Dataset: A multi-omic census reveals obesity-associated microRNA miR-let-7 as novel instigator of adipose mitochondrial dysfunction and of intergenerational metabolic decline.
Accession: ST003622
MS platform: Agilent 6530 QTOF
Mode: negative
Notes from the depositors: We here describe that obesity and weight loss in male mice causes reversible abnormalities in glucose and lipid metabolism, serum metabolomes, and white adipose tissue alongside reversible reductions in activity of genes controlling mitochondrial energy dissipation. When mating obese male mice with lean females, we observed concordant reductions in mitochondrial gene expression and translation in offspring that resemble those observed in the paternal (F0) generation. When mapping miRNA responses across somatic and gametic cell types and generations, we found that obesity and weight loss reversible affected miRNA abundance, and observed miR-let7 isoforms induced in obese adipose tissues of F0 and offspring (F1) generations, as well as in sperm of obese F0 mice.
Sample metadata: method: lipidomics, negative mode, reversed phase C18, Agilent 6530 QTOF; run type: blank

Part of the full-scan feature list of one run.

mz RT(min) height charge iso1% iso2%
635.038 14.09 2.7e3 - - -
693.006 14.09 2.5e3 - - -
745.037 14.09 1.9e3 - - -
365.035 14.10 2.4e3 - - -
283.038 14.12 2.9e3 - - -
155.004 14.14 2.2e3 - - -
447.018 14.15 3.2e3 - - -
288.015 14.16 5.8e3 - - -
198.979 14.16 2.8e3 - - -
551.218 14.17 2.9e3 - - -
446.985 14.21 3.0e3 - - -
283.041 14.21 3.0e3 - - -
529.008 14.23 2.5e3 - - -
288.015 14.29 5.4e3 - - -
633.238 14.34 2.4e3 - - -
225.998 14.34 1.9e3 - - -
529.010 14.38 2.5e3 - - -
159.080 14.39 2.8e3 - - -
271.092 14.42 1.8e3 - - -
365.032 14.43 2.7e3 - - -
